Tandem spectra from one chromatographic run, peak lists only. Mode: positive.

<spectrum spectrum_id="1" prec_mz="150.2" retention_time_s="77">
<x>52.4 53.4 55.4 66.0 86.1 91.1 94.2 105.1 106.1 106.1 108.2 108.5 109.2 114.1 121.1 122.2 132.2 135.2 150.2 150.2 150.2 150.2 150.2 150.3 150.3</x>
<ab>2.41 2.57 2.32 2.40 4.38 13.88 3.74 4.52 2.37 7.82 2.95 2.65 3.40 3.74 2.33 2.82 2.87 2.77 6.51 4.17 8.83 9.22 100.00 5.43 15.72</ab>
</spectrum>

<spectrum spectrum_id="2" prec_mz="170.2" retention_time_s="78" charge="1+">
<x>55.1 57.1 60.1 67.1 68.1 70.1 72.0 72.1 73.0 81.2 84.2 90.0 91.0 91.0 93.1 98.2 100.2 108.1 109.2 112.2 112.2 113.2 126.1 128.2 131.1 149.1 154.2 167.2</x>
<ab>8.51 8.53 11.67 13.56 10.64 18.13 12.26 8.07 6.68 10.71 11.75 13.20 10.05 6.56 6.95 9.74 11.46 29.15 11.35 6.92 17.87 8.24 44.48 61.87 26.66 100.00 11.05 5.38</ab>
</spectrum>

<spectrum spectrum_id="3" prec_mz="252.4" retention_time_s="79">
<x>59.1 85.1 114.1 123.2 124.2 126.1 127.2 132.1 150.1 170.1 173.5 188.1 192.3 194.1 206.4 212.2 220.3 234.3 234.4 235.3 252.3 252.4 252.4 252.4 252.4 252.4</x>
<ab>2.46 0.93 1.41 1.93 2.82 1.69 1.13 5.76 1.29 0.89 2.29 1.05 4.00 2.87 2.24 4.79 2.97 7.57 3.67 2.50 2.82 3.98 20.81 5.97 100.00 14.97</ab>
</spectrum>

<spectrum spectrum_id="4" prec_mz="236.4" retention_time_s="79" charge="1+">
<x>55.1 85.1 117.2 123.2 146.8 146.9 152.2 156.1 164.3 165.3 171.2 178.3 178.3 179.3 192.3 192.3 197.3 206.2 220.3 220.3 220.4 220.4 221.3</x>
<ab>11.45 15.45 21.97 55.66 12.87 14.51 17.42 17.94 17.80 32.15 17.31 28.34 19.56 23.22 34.25 23.43 41.65 11.81 11.25 100.00 36.94 58.45 24.51</ab>
</spectrum>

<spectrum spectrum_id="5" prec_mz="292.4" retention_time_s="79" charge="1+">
<x>69.1 83.1 85.1 98.2 99.1 110.2 111.2 114.2 127.2 135.2 159.1 173.5 192.3 201.2 215.2 233.2 233.3 251.3 260.4 269.2 274.4 275.4 292.4 292.4 292.5</x>
<ab>0.98 1.60 2.20 2.04 1.56 2.28 1.58 2.24 1.00 1.61 0.96 2.33 12.66 1.34 1.61 1.99 2.40 2.32 3.52 1.05 3.01 2.44 20.69 100.00 22.14</ab>
</spectrum>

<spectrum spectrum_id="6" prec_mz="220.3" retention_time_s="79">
<x>60.1 80.1 85.1 88.2 110.2 111.2 115.1 116.2 120.2 128.2 146.2 170.2 174.3 188.3 190.2 202.3 220.3 220.3 220.4 220.4 220.4</x>
<ab>3.55 4.85 1.30 6.32 6.16 3.53 1.22 4.53 13.44 13.49 5.11 9.07 12.05 9.77 0.81 9.23 2.08 10.77 100.00 14.26 5.95</ab>
</spectrum>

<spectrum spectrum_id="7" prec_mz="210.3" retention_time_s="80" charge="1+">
<x>57.1 100.1 118.2 126.2 128.1 129.1 136.2 146.2 150.2 150.3 153.2 154.2 164.3 192.3 192.3 195.3 210.3 210.3 210.3 210.4 210.4</x>
<ab>3.95 1.81 3.67 6.77 2.53 2.44 1.73 11.54 2.01 1.61 2.21 3.74 1.81 4.99 2.24 32.08 2.29 100.00 3.09 47.61 2.81</ab>
</spectrum>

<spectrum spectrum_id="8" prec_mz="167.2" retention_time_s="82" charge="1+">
<x>57.0 57.1 79.1 85.0 93.2 103.1 107.2 109.2 121.1 121.2 126.1 149.2 149.2 167.2 167.2 167.3 167.3</x>
<ab>7.82 7.79 6.10 100.00 6.57 26.29 9.07 5.87 11.40 5.42 5.76 5.71 6.52 4.16 8.84 9.74 10.58</ab>
</spectrum>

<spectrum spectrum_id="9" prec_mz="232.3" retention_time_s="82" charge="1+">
<x>83.1 84.1 85.1 98.2 106.1 111.2 126.2 130.2 131.2 138.2 140.2 150.1 154.2 168.1 196.3 232.3 232.3 232.3 232.4 232.4 232.4</x>
<ab>9.93 83.54 5.63 26.00 5.74 11.34 100.00 7.84 7.68 16.27 23.12 11.24 21.64 12.83 13.40 8.69 8.22 11.55 84.91 11.35 9.85</ab>
</spectrum>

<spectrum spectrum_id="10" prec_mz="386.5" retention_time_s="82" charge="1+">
<x>71.1 75.1 83.1 85.1 87.1 97.1 99.1 111.2 113.1 115.2 125.2 127.2 129.2 131.2 155.2 156.2 159.2 169.2 173.2 173.5 187.2 191.2 386.5</x>
<ab>4.76 5.01 12.28 23.19 10.44 5.87 8.80 17.24 10.82 4.32 5.17 11.35 7.29 11.59 100.00 4.60 5.42 5.05 41.85 6.45 4.08 10.85 4.32</ab>
</spectrum>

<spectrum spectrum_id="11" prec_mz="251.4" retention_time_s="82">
<x>59.1 99.1 101.2 123.2 146.2 161.3 173.5 188.1 189.3 207.3 215.3 233.3 233.3 233.4 251.3 251.4 251.4 251.4 251.4</x>
<ab>14.95 1.42 18.33 20.43 4.18 32.03 2.82 1.66 16.92 3.88 4.95 2.73 20.76 4.10 3.09 100.00 37.30 27.10 7.89</ab>
</spectrum>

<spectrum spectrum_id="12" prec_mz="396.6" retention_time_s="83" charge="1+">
<x>85.1 96.1 97.1 126.2 127.2 138.2 141.2 158.2 168.2 173.5 173.5 200.3 204.3 218.3 353.2 361.5 379.5 396.6 396.6 396.6</x>
<ab>6.17 9.69 6.56 22.53 4.38 100.00 11.93 10.19 52.73 11.84 13.73 20.13 10.80 35.13 4.10 9.87 18.30 21.69 23.06 15.45</ab>
</spectrum>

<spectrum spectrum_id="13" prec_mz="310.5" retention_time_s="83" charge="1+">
<x>59.1 85.1 120.2 127.2 135.2 146.9 161.3 173.5 209.3 237.3 256.1 265.4 292.4 292.5 293.4 293.4 310.4 310.5 310.5 310.5 310.5</x>
<ab>3.22 2.16 2.59 2.26 6.95 2.84 7.32 3.78 4.41 2.83 1.58 2.91 3.67 3.40 8.09 2.99 10.78 14.31 100.00 77.49 3.00</ab>
</spectrum>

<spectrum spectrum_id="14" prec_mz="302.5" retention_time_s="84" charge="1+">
<x>70.1 74.1 85.1 123.2 145.2 162.2 173.5 201.3 202.3 238.1 302.4 302.5 302.5 302.5</x>
<ab>8.58 4.76 4.91 4.49 19.80 24.57 7.72 6.41 91.89 4.32 27.78 5.63 12.34 100.00</ab>
</spectrum>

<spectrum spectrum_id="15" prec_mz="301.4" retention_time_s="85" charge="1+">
<x>66.0 69.1 70.1 98.2 128.1 145.2 149.2 163.2 173.1 173.5 196.2 202.3 208.3 209.1 213.3 219.2 220.1 223.3 226.3 237.1 238.1 255.1 269.4 286.4 301.4 301.4 301.5 301.5</x>
<ab>2.48 3.61 5.73 5.08 2.83 3.05 7.90 5.66 4.34 8.11 4.26 24.35 5.12 3.80 17.35 2.58 4.06 13.00 22.42 7.57 10.45 3.13 5.76 20.28 10.24 100.00 55.22 16.58</ab>
</spectrum>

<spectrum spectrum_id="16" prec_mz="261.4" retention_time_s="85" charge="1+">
<x>69.1 84.1 97.1 98.2 101.1 110.2 125.2 127.2 127.2 146.9 151.2 152.2 169.3 172.2 172.2 173.2 183.3 197.3 211.3 229.3 243.4 244.3 261.4 261.4</x>
<ab>4.19 13.15 3.88 20.64 10.53 28.52 11.04 2.71 12.56 3.22 12.72 13.02 29.32 2.53 60.30 3.89 11.54 12.14 28.83 24.90 27.44 3.63 100.00 38.82</ab>
</spectrum>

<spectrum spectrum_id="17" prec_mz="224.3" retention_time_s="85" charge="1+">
<x>57.0 73.0 91.0 93.2 98.1 114.1 121.2 132.1 142.1 160.1 165.2 224.4 224.4</x>
<ab>9.24 5.53 4.16 10.96 10.42 100.00 4.26 15.97 53.37 23.05 6.94 24.38 14.55</ab>
</spectrum>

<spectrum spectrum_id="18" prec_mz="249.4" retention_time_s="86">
<x>85.0 97.1 105.1 144.2 158.3 170.3 172.3 187.3 202.3 203.3 205.3 213.3 231.3 232.3 232.4 249.3 249.4 249.4 249.4</x>
<ab>5.90 2.54 2.31 8.86 15.19 2.90 20.69 51.12 12.60 9.05 4.23 7.39 31.74 6.71 2.92 9.94 100.00 16.15 6.06</ab>
</spectrum>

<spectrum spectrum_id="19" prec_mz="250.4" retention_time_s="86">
<x>84.1 105.1 124.1 126.2 138.2 161.3 173.5 189.3 204.3 232.3 232.3 232.3 232.4 233.3 250.3 250.4 250.4 250.4</x>
<ab>3.98 7.31 1.73 9.23 7.57 8.81 4.19 5.77 9.66 23.03 6.81 5.18 5.68 5.80 6.87 34.06 100.00 33.84</ab>
</spectrum>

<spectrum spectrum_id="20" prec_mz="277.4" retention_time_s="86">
<x>111.2 114.1 116.1 125.2 138.2 139.2 164.0 173.1 173.5 174.0 188.3 192.1 196.2 213.3 214.1 214.2 214.2 215.3 228.3 231.3 233.4 236.1 254.1 259.4 260.4 277.4 277.4 277.5</x>
<ab>3.03 2.47 2.61 2.45 2.57 2.59 5.16 2.49 2.47 3.07 2.67 6.00 3.23 12.99 3.41 2.84 3.70 5.71 2.76 16.63 3.81 3.88 5.47 13.81 4.87 100.00 56.98 6.65</ab>
</spectrum>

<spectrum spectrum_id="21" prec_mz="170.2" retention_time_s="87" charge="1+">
<x>55.1 60.1 82.1 83.1 84.1 86.1 98.2 100.2 110.2 111.2 115.1 126.2 128.2 152.2 170.2 170.3 170.3</x>
<ab>15.92 4.96 22.96 56.25 18.52 11.62 8.72 4.68 20.96 73.24 8.91 4.86 100.00 6.84 10.05 7.67 10.14</ab>
</spectrum>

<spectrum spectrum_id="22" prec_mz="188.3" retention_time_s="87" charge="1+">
<x>55.1 60.1 69.1 82.1 83.1 84.1 86.1 98.2 110.2 111.2 126.2 128.2 152.2 170.2 188.3</x>
<ab>4.98 8.56 5.17 14.44 33.01 29.64 8.84 6.57 14.42 60.06 18.36 100.00 5.98 42.90 5.84</ab>
</spectrum>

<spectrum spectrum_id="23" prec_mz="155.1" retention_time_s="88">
<x>73.0 91.0 95.1 109.1 114.1 114.2 132.1</x>
<ab>79.25 61.43 4.69 8.83 100.00 7.82 23.61</ab>
</spectrum>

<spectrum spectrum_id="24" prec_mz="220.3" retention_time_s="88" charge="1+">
<x>80.1 83.1 84.1 86.1 110.2 111.2 115.1 120.2 126.2 128.2 170.2 174.3 188.3 202.3 220.3 220.4 220.4 220.4</x>
<ab>7.24 6.27 11.85 5.66 4.85 16.22 2.80 19.54 8.94 33.42 33.50 7.50 6.39 6.56 9.55 100.00 20.89 7.89</ab>
</spectrum>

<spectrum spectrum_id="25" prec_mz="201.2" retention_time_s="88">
<x>57.0 60.1 81.2 93.2 95.2 114.1 116.1 123.2 132.1 134.1 142.1 150.1 151.2 156.1 160.1 178.1 178.2 183.2</x>
<ab>4.45 4.00 9.00 4.78 7.17 16.98 39.50 6.73 100.00 4.47 5.99 19.17 5.62 4.97 27.44 5.88 7.84 4.66</ab>
</spectrum>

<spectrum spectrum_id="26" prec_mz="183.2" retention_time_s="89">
<x>57.0 73.0 91.0 114.1 119.1 123.2 132.1 142.1 155.1 160.1</x>
<ab>13.31 22.14 12.18 100.00 7.63 5.17 53.52 11.71 6.95 18.75</ab>
</spectrum>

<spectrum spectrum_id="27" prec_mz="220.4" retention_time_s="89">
<x>60.1 80.1 83.1 84.1 86.1 111.2 115.1 120.2 126.2 128.2 170.2 174.3 188.3 202.3 220.3 220.4 220.4 220.4</x>
<ab>6.16 5.25 7.92 11.99 5.74 16.96 1.73 17.27 10.96 39.21 36.08 6.21 8.45 6.23 9.24 100.00 21.12 14.31</ab>
</spectrum>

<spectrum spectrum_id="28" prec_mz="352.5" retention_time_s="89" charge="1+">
<x>74.1 83.1 88.2 98.2 112.2 124.2 142.2 146.8 160.3 174.3 320.5 335.4 335.5 352.5 352.5 352.5 352.6</x>
<ab>18.47 9.51 17.69 21.31 10.90 12.29 19.67 6.20 47.22 86.62 14.32 11.70 17.07 11.87 100.00 22.94 34.69</ab>
</spectrum>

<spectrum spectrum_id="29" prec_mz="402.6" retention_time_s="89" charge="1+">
<x>84.0 84.2 109.0 116.2 126.2 129.1 138.2 165.9 173.5 173.5 187.7 194.3 217.3 305.4 316.4 323.4 323.4 334.5 344.5 351.4 351.5 356.7 369.4 369.5 386.5 387.5</x>
<ab>16.65 19.14 16.96 20.91 19.45 17.08 24.32 18.27 33.06 100.00 18.68 28.27 23.34 23.11 18.58 33.08 19.14 19.90 20.67 35.91 39.06 18.04 31.86 33.03 29.27 22.56</ab>
</spectrum>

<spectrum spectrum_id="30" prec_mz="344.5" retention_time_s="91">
<x>75.1 104.3 124.1 129.2 130.1 141.2 165.3 173.5 173.5 174.8 180.2 209.1 217.3 222.3 264.4 271.4 280.4 281.2 300.1 304.2 304.4 344.5 344.5 344.5 344.6 344.6</x>
<ab>4.90 6.52 5.62 7.10 5.98 7.31 6.74 18.44 10.00 6.68 6.30 6.88 6.17 6.46 5.87 10.24 6.55 7.11 5.11 9.09 6.85 28.32 23.01 27.44 70.41 100.00</ab>
</spectrum>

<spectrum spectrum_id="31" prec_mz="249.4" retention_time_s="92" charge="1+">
<x>72.2 85.0 97.1 105.1 111.2 124.1 139.2 144.2 158.3 172.3 187.3 202.3 203.3 205.3 213.3 231.2 231.3 232.3 249.3 249.3 249.4 249.4 249.4</x>
<ab>3.58 2.93 1.40 1.49 3.35 1.35 4.19 5.61 10.55 10.92 26.71 5.32 4.59 2.71 4.70 1.28 17.36 4.51 1.45 5.46 100.00 10.85 4.33</ab>
</spectrum>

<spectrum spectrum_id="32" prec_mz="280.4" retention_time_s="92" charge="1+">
<x>85.1 120.2 123.2 134.2 146.8 146.8 146.9 150.2 172.1 182.3 194.1 202.2 202.3 216.1 217.2 219.3 220.3 220.4 234.4 235.3 245.4 262.4 263.4 263.4 280.4 280.4 280.4 280.5</x>
<ab>1.04 9.07 4.95 2.46 0.98 1.13 0.99 1.24 1.01 6.92 2.55 1.43 2.09 1.21 1.95 1.16 3.65 2.16 3.67 2.57 6.76 4.13 2.79 6.84 11.58 9.03 100.00 51.12</ab>
</spectrum>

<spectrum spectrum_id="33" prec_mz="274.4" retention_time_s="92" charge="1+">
<x>69.1 152.2 164.2 173.5 173.5 182.3 200.3 228.3 228.3 232.4 238.3 252.1 274.4 274.4 274.4 274.4 274.5 274.5</x>
<ab>2.44 10.52 5.79 5.43 10.58 9.41 11.13 6.06 17.38 6.02 8.53 2.51 9.05 100.00 71.88 12.05 11.25 4.80</ab>
</spectrum>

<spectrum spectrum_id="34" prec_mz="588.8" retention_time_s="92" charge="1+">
<x>94.0 108.1 126.2 163.2 173.5 173.5 222.3 223.3 224.3 225.3 233.3 235.3 238.3 279.4 304.7 347.0 347.5 363.8 429.6 444.6 460.6 488.7 520.7 521.7 552.8 553.8 588.8 588.8</x>
<ab>5.45 5.71 8.12 10.24 25.20 27.39 71.44 9.42 58.06 11.01 11.29 8.52 32.35 9.60 6.86 6.18 51.32 5.84 9.24 11.47 7.64 22.79 68.02 29.10 42.14 19.06 5.30 100.00</ab>
</spectrum>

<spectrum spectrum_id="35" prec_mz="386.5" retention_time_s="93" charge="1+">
<x>75.1 83.1 85.1 87.1 97.1 99.1 111.2 113.1 117.2 127.2 129.2 131.2 141.2 143.2 145.2 155.2 156.2 159.2 173.2 173.5 191.2 301.4 369.4 386.5 386.6 386.6</x>
<ab>4.21 11.19 25.02 13.89 7.84 10.39 14.81 12.68 4.86 11.00 6.18 11.54 11.18 4.36 6.02 100.00 5.69 7.16 44.92 5.41 12.52 5.04 4.14 5.13 4.06 9.19</ab>
</spectrum>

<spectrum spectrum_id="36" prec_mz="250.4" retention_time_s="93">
<x>81.1 84.1 98.2 105.1 109.1 124.1 126.2 140.2 158.2 168.1 182.3 200.3 204.3 232.3 232.3 232.4 250.3 250.4 250.4 250.4 250.4</x>
<ab>2.17 11.42 7.68 6.95 3.76 1.79 22.22 10.90 14.73 1.91 21.22 17.60 9.65 23.80 7.20 6.95 7.89 24.07 15.66 100.00 40.38</ab>
</spectrum>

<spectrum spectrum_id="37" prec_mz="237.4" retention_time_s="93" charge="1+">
<x>102.1 127.1 146.2 146.8 146.9 146.9 149.2 155.1 164.2 173.1 173.1 175.3 177.3 177.3 179.3 191.3 201.3 213.1 219.3 219.3 220.3 237.3 237.4 237.4 237.4</x>
<ab>1.76 1.91 14.51 2.62 2.95 1.75 3.41 3.01 12.23 5.40 3.20 3.52 3.37 5.85 3.96 9.08 3.68 1.69 3.56 39.11 6.83 8.63 100.00 10.94 12.26</ab>
</spectrum>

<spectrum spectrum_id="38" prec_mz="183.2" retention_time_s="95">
<x>57.0 73.0 91.0 114.1 119.1 123.2 132.1 142.1 155.1 160.1</x>
<ab>13.44 21.46 12.56 100.00 8.97 4.93 58.11 13.06 6.82 19.23</ab>
</spectrum>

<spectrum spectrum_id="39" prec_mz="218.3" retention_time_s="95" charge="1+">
<x>56.0 69.1 80.1 81.1 84.1 97.1 98.2 100.1 108.2 109.1 112.2 115.1 124.2 126.2 133.1 136.1 138.2 140.2 141.2 150.2 158.2 177.1 182.3 195.2 200.3 218.3 218.3 218.4</x>
<ab>8.72 7.46 11.72 11.00 68.12 16.82 54.79 6.91 34.52 23.24 14.92 49.68 6.08 96.29 8.46 8.09 22.52 65.62 24.66 11.88 80.32 82.67 79.74 8.83 39.38 22.03 100.00 61.82</ab>
</spectrum>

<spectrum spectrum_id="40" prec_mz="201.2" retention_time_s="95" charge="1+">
<x>57.0 79.1 81.2 93.2 95.2 114.1 115.1 116.1 123.2 132.1 133.1 134.1 142.1 150.1 151.2 156.1 160.1 178.1 178.2 201.3 201.3</x>
<ab>4.93 7.16 9.58 6.56 7.76 18.66 4.23 41.75 9.89 100.00 4.81 4.66 5.08 18.57 6.02 5.37 26.42 5.31 7.11 6.30 4.93</ab>
</spectrum>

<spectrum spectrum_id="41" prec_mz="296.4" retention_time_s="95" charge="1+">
<x>85.1 88.1 94.2 151.2 160.2 178.3 191.3 194.3 195.1 218.3 233.2 236.4 238.3 251.2 254.4 278.4 296.4 296.4 296.5 296.5</x>
<ab>1.19 25.12 2.33 3.06 3.29 6.33 2.87 5.49 1.06 2.44 1.59 13.71 12.96 3.44 4.03 2.54 3.27 100.00 41.87 5.17</ab>
</spectrum>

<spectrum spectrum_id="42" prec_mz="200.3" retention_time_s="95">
<x>56.0 56.1 80.1 81.1 84.1 97.1 98.2 108.2 109.1 112.2 114.1 115.1 116.1 118.1 126.2 132.1 136.1 138.2 140.2 141.2 158.2 159.1 160.1 182.3 200.3 200.3 200.3 200.3</x>
<ab>53.22 13.98 13.26 15.95 21.57 26.00 44.24 38.70 15.60 16.10 10.55 100.00 13.18 9.86 53.22 40.75 34.25 13.55 47.24 15.76 72.71 30.15 10.75 50.10 16.80 34.64 13.33 48.61</ab>
</spectrum>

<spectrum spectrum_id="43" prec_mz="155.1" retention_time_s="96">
<x>67.1 73.0 91.0 95.1 109.1 114.1 127.2 132.1 155.1 155.2 155.3</x>
<ab>4.29 100.00 82.96 9.18 16.53 99.85 4.01 58.35 5.29 5.16 11.28</ab>
</spectrum>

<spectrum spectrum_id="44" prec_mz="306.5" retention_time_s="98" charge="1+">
<x>78.0 83.2 85.1 96.2 137.2 148.2 171.3 173.5 227.1 229.3 241.9 261.4 274.4 283.2 288.4 288.4 289.4 306.4 306.4 306.5 306.5</x>
<ab>1.00 1.72 2.08 4.08 7.93 1.82 1.73 2.86 1.72 2.84 0.98 2.70 6.80 1.16 1.68 2.27 15.23 1.68 22.29 100.00 18.65</ab>
</spectrum>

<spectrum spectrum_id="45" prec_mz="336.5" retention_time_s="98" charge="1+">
<x>83.1 99.1 144.2 155.2 160.3 162.3 163.3 173.5 304.5 319.4 336.4 336.5 336.5 336.5 336.6 336.6</x>
<ab>4.23 5.35 10.15 5.99 4.83 100.00 5.72 4.49 30.44 9.11 9.20 23.84 63.72 60.35 10.69 4.32</ab>
</spectrum>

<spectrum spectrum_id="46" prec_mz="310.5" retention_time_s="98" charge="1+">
<x>59.1 135.2 136.2 143.1 161.3 165.2 173.5 182.3 192.3 236.3 247.2 250.4 267.2 278.4 292.2 293.4 310.4 310.5 310.5 310.5 310.5</x>
<ab>2.02 3.08 2.20 0.85 4.19 2.39 2.72 2.91 4.57 2.75 0.96 1.88 1.26 7.15 0.95 4.17 5.14 100.00 32.79 39.36 1.99</ab>
</spectrum>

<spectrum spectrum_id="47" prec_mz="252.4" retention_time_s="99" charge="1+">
<x>126.1 126.1 132.1 139.2 150.1 162.3 173.5 188.1 192.3 193.3 199.3 206.1 206.3 212.2 220.3 230.2 230.2 233.8 234.3 234.3 234.4 235.3 252.3 252.4 252.4 252.4 252.4 252.4</x>
<ab>1.56 3.38 3.51 3.82 1.89 3.81 5.91 1.38 3.38 2.63 1.68 2.69 3.03 6.29 2.69 1.79 4.41 1.25 2.20 11.33 5.52 2.27 5.37 3.64 29.03 4.46 100.00 30.10</ab>
</spectrum>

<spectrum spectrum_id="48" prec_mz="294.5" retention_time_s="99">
<x>100.2 120.2 127.2 132.1 150.1 173.5 204.9 212.1 230.2 230.2 234.3 235.3 246.0 248.4 249.4 259.4 262.4 276.4 276.4 277.4 294.3 294.4 294.4 294.5 294.5</x>
<ab>4.07 2.61 1.06 4.26 1.53 4.13 1.08 5.01 2.28 1.40 2.24 1.85 1.14 2.10 2.82 2.11 2.39 1.86 2.05 6.87 1.13 3.21 25.44 100.00 17.69</ab>
</spectrum>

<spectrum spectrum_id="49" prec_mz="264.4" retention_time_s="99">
<x>84.1 85.1 97.1 109.2 111.2 126.2 127.2 131.0 146.8 146.9 169.2 183.1 196.3 204.3 218.3 219.3 229.3 232.3 246.4 246.4 247.4 264.4 264.4 264.5</x>
<ab>2.87 2.43 1.31 3.26 2.49 3.07 6.87 1.18 1.83 1.35 2.10 1.59 8.46 3.25 4.95 2.30 2.37 3.41 12.99 4.05 5.67 72.90 100.00 18.32</ab>
</spectrum>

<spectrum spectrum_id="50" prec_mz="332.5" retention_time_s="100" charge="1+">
<x>83.1 84.1 96.1 99.1 111.2 144.2 162.3 168.2 173.5 201.9 244.4 245.3 276.4 289.4 303.5 304.5 317.4 317.5 317.5</x>
<ab>13.21 28.91 7.65 11.62 11.25 21.40 61.62 17.90 25.39 6.38 47.68 10.96 100.00 13.65 22.45 28.64 21.09 12.93 14.65</ab>
</spectrum>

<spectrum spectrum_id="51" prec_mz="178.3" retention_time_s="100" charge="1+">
<x>55.1 56.0 73.0 78.9 91.1 105.2 114.1 115.1 116.1 118.2 121.2 122.2 129.9 132.1 133.2 134.2 135.2 137.2 146.8 146.9 150.1 150.2 160.3 173.5 178.3 178.3 178.3 178.3</x>
<ab>3.19 4.70 3.11 2.32 6.29 4.26 8.25 5.82 10.57 11.57 11.49 3.58 2.36 26.76 6.55 4.83 4.51 3.47 4.13 2.82 5.98 3.74 5.08 5.25 24.79 98.44 100.00 6.96</ab>
</spectrum>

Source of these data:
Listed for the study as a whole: Synechococcus, environmental samples
Mass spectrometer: Orbitrap ID-X
Preparation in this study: Solid-phase extraction (PPL) of marine DOM and algal extracts; LC-MS/MS on Orbitrap ID-X, positive mode, data-dependent MS2.
Run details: extract: PPL solid-phase extraction; method: Orbitrap ID-X, positive mode, MS2
Title: DOM Interlab-LCMS 2021 - lab13
